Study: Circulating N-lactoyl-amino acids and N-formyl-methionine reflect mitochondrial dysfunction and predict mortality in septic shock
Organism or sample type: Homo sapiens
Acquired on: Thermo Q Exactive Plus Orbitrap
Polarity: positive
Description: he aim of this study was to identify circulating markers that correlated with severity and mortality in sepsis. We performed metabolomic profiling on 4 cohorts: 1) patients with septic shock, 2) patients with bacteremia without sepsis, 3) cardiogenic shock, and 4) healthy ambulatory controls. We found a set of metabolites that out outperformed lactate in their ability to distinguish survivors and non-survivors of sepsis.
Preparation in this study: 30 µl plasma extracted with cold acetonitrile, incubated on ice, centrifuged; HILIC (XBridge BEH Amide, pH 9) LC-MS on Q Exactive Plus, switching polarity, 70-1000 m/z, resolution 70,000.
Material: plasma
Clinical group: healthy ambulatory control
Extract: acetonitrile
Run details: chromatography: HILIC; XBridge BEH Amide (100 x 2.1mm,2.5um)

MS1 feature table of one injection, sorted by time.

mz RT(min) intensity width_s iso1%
230.186 5.36 6.2e4 6 -
88.022 5.36 4.1e4 5 -
166.086 5.38 6.3e5 5 -
375.098 5.38 2.6e5 6 -
78.956 5.38 2.6e5 4 -
185.999 5.38 2.4e5 4 -
402.098 5.38 9.0e4 6 -
314.787 5.40 9.1e5 5 -
283.063 5.40 6.1e5 4 -
120.966 5.40 4.2e5 8 -
282.903 5.40 3.3e5 7 -
162.899 5.40 2.4e5 5 -
370.754 5.40 1.6e5 5 -
191.982 5.40 1.5e5 8 -
378.785 5.40 1.5e5 6 -
314.845 5.40 1.3e5 6 -
244.947 5.42 5.9e5 9 -
179.982 5.42 4.8e5 5 -
256.982 5.42 4.1e5 6 -
263.003 5.42 3.8e5 6 -
166.951 5.42 2.8e5 12 -
169.961 5.42 2.5e5 10 -
182.058 5.42 1.6e5 7 -
572.741 5.42 1.5e5 6 -
158.040 5.42 1.2e5 13 -
87.046 5.42 7.3e4 8 -
112.896 5.44 6.6e5 16 -
220.901 5.44 6.1e5 12 -
274.910 5.44 4.5e5 8 -
136.922 5.44 2.6e5 13 -
510.741 5.44 2.5e5 16 -
320.877 5.44 2.2e5 13 -
708.694 5.44 2.2e5 9 -
454.832 5.44 2.0e5 7 -
114.893 5.44 1.9e5 17 -
612.850 5.44 1.8e5 6 -
552.809 5.44 1.7e5 6 -
86.909 5.44 1.6e5 17 -
724.725 5.44 1.5e5 5 -
634.760 5.44 1.4e5 6 -
234.941 5.44 1.4e5 8 -
158.021 5.44 1.1e5 5 -
574.740 5.44 9.1e4 5 -
584.815 5.46 6.8e5 13 -
176.869 5.46 6.5e5 9 -
194.905 5.46 6.1e5 15 -
512.874 5.46 5.8e5 8 -
668.736 5.46 4.4e5 7 -
428.795 5.46 4.3e5 16 -
532.806 5.46 4.0e5 15 -
220.941 5.46 4.0e5 9 -
586.812 5.46 4.0e5 8 -
804.671 5.46 3.8e5 7 48
136.951 5.46 3.3e5 10 -
835.686 5.46 3.3e5 6 -
632.782 5.46 3.2e5 15 -
136.959 5.46 3.2e5 12 -
610.851 5.46 3.1e5 9 -
706.695 5.46 3.1e5 7 -
214.084 5.46 2.8e5 7 -
737.711 5.46 2.8e5 5 -
356.855 5.46 2.7e5 7 -
883.677 5.46 2.5e5 5 -
637.740 5.46 2.4e5 9 -
834.690 5.46 2.4e5 5 -
390.858 5.46 2.3e5 6 -
236.903 5.46 2.3e5 14 -
624.749 5.46 2.3e5 9 -
610.716 5.46 2.3e5 9 -
902.648 5.46 2.2e5 6 79
514.833 5.46 2.2e5 9 -
572.780 5.46 1.9e5 13 -
572.760 5.46 1.9e5 6 -
589.747 5.46 1.7e5 12 -
708.827 5.46 1.6e5 5 -
276.908 5.46 1.3e5 5 -
748.763 5.46 1.2e5 5 -
222.900 5.46 1.2e5 13 -
490.834 5.46 1.0e5 12 -
176.863 5.46 9.8e4 6 -
380.880 5.46 6.3e4 6 -
318.879 5.48 9.1e5 10 -
177.879 5.48 9.0e5 17 -
122.925 5.48 8.8e5 15 -
960.692 5.48 8.4e5 7 30
414.897 5.48 7.5e5 12 -
388.860 5.48 5.9e5 14 -
716.747 5.48 5.7e5 6 68
77.927 5.48 5.4e5 14 -
176.883 5.48 5.0e5 12 -
920.756 5.48 5.0e5 6 -
728.802 5.48 4.3e5 7 -
618.771 5.48 4.3e5 5 -
294.880 5.48 4.3e5 15 -
376.825 5.48 4.3e5 15 -
84.911 5.48 4.2e5 14 -
638.737 5.48 4.0e5 8 38
432.851 5.48 3.8e5 15 -
687.725 5.48 3.7e5 8 63
814.723 5.48 3.6e5 6 73
922.754 5.48 3.5e5 8 -
474.803 5.48 3.5e5 7 -
670.759 5.48 3.4e5 8 -
695.784 5.48 3.4e5 8 -
735.717 5.48 3.1e5 5 -
617.772 5.48 3.0e5 6 -
785.703 5.48 3.0e5 6 75
715.749 5.48 2.8e5 8 -
416.895 5.48 2.8e5 10 -
866.709 5.48 2.7e5 6 -
813.725 5.48 2.3e5 5 -
98.926 5.48 2.3e5 20 -
514.872 5.48 2.2e5 9 -
416.855 5.48 2.2e5 10 -
588.751 5.48 2.0e5 10 -
612.809 5.48 1.9e5 7 -
308.850 5.48 1.8e5 12 -
83.222 5.48 1.7e5 14 -
650.786 5.48 1.7e5 13 -
668.260 5.48 1.7e5 5 -
717.248 5.48 1.6e5 5 -
534.824 5.48 1.2e5 14 -
80.532 5.48 1.2e5 5 -
176.796 5.48 1.1e5 7 -
632.802 5.48 1.1e5 14 -
182.888 5.48 1.1e5 13 -
532.845 5.50 1.1e6 10 15
670.737 5.50 3.4e5 14 -
697.783 5.50 2.5e5 7 -
686.727 5.50 2.4e5 12 -
865.712 5.50 2.3e5 9 -
826.776 5.50 2.2e5 8 -
124.923 5.50 1.8e5 17 -
315.879 5.50 1.6e5 10 -
333.098 5.50 1.3e5 10 -
647.790 5.50 1.2e5 7 -
136.071 5.50 9.5e4 13 -
132.066 5.52 1.1e6 6 -
234.905 5.52 8.9e5 14 -
207.978 5.52 7.7e5 5 -
176.867 5.52 6.0e5 19 -
700.795 5.52 2.8e5 5 -
793.762 5.52 2.7e5 6 -
79.990 5.52 2.3e5 17 -
856.815 5.52 2.1e5 5 -
417.887 5.52 2.0e5 5 -
634.784 5.52 1.7e5 8 -
265.035 5.52 1.5e5 5 -
123.920 5.52 1.2e5 13 -
690.898 5.53 1.1e6 5 -
224.943 5.53 1.1e6 5 -
589.911 5.53 1.1e6 5 -
592.921 5.53 9.6e5 5 -
136.933 5.53 7.9e5 15 -
221.933 5.53 7.8e5 5 -
657.852 5.53 7.8e5 7 -
401.856 5.53 7.7e5 5 -
756.838 5.53 6.4e5 5 -
689.889 5.53 6.0e5 5 -
324.918 5.53 5.9e5 5 -
395.955 5.53 5.3e5 5 -
692.899 5.53 5.2e5 3 -
366.911 5.53 5.2e5 5 -
502.843 5.53 5.2e5 6 -
698.796 5.53 5.1e5 6 -
306.889 5.53 5.1e5 6 -
796.774 5.53 4.7e5 5 -
121.923 5.53 4.6e5 16 -
753.828 5.53 4.4e5 5 -
406.864 5.53 4.3e5 6 -
758.838 5.53 4.3e5 5 -
562.863 5.53 4.1e5 5 -
660.838 5.53 3.7e5 7 -
303.879 5.53 3.7e5 5 -
464.887 5.53 3.6e5 5 -
368.926 5.53 3.4e5 5 -
499.832 5.53 3.4e5 5 -
600.820 5.53 3.3e5 5 -
363.901 5.53 3.3e5 5 -
321.908 5.53 3.2e5 5 -
138.933 5.53 3.2e5 16 -
172.973 5.53 3.1e5 7 -
504.841 5.53 2.9e5 5 -
854.815 5.53 2.8e5 5 -
420.897 5.53 2.8e5 5 -
518.874 5.53 2.7e5 6 -
94.926 5.53 2.5e5 12 -
894.750 5.53 2.5e5 5 -
365.917 5.53 2.5e5 5 -
896.746 5.53 2.4e5 5 -
559.853 5.53 2.3e5 5 -
226.941 5.53 2.1e5 6 -
597.808 5.53 2.1e5 8 -
179.877 5.53 2.0e5 17 -
564.882 5.53 2.0e5 5 -
461.878 5.53 1.9e5 5 -
406.845 5.53 1.7e5 7 -
851.805 5.53 1.7e5 5 -
223.931 5.53 1.6e5 5 -
633.788 5.53 1.6e5 6 -
